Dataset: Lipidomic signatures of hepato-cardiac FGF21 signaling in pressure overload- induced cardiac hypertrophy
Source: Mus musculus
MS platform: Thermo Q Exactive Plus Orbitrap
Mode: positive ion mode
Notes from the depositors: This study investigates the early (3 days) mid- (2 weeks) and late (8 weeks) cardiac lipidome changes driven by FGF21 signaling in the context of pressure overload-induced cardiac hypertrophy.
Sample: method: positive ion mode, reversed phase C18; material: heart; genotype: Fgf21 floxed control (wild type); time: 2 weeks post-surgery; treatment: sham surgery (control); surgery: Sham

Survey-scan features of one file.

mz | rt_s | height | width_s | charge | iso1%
346.258 | 41 | 1.1e5 | 22 | - | -
430.316 | 41 | 7.9e4 | 32 | - | -
342.263 | 43 | 2.0e6 | 6 | - | -
386.289 | 43 | 1.3e6 | 8 | - | -
495.342 | 43 | 7.8e5 | 10 | - | -
362.268 | 43 | 7.7e5 | 8 | - | -
616.463 | 43 | 5.8e5 | 8 | - | -
366.263 | 43 | 3.7e5 | 8 | - | -
314.196 | 43 | 2.8e5 | 10 | - | -
386.253 | 43 | 2.0e5 | 16 | - | -
362.305 | 43 | 1.6e5 | 13 | - | -
192.138 | 43 | 1.1e5 | 18 | - | -
314.268 | 43 | 8.2e4 | 26 | - | -
328.284 | 43 | 8.0e4 | 10 | - | -
724.966 | 45 | 2.5e6 | 6 | 2 | 87
483.646 | 45 | 1.8e6 | 6 | 3 | 95
412.305 | 45 | 1.7e6 | 6 | - | -
474.287 | 45 | 3.8e5 | 9 | - | -
356.279 | 45 | 2.6e5 | 13 | - | -
476.319 | 45 | 2.1e5 | 11 | - | -
634.421 | 45 | 2.0e5 | 7 | 3 | 100
476.068 | 45 | 1.5e5 | 7 | - | -
362.289 | 45 | 1.4e5 | 9 | - | -
223.169 | 45 | 1.2e5 | 13 | - | -
269.211 | 45 | 1.1e5 | 20 | - | -
283.190 | 45 | 9.7e4 | 11 | - | -
346.310 | 47 | 2.3e6 | 7 | 1 | 24
388.305 | 47 | 1.8e6 | 7 | - | -
288.289 | 47 | 1.1e6 | 7 | - | -
348.325 | 47 | 9.6e5 | 7 | 1 | 27
394.295 | 47 | 9.4e5 | 11 | - | -
573.701 | 47 | 2.4e5 | 7 | - | -
444.368 | 47 | 1.3e5 | 7 | - | -
201.196 | 47 | 7.7e4 | 55 | - | -
214.253 | 49 | 4.0e5 | 5 | - | -
438.321 | 49 | 3.0e5 | 9 | - | -
400.269 | 49 | 2.9e5 | 7 | - | -
360.310 | 49 | 1.9e5 | 9 | - | -
295.226 | 49 | 1.5e5 | 13 | - | -
297.242 | 49 | 1.2e5 | 36 | - | -
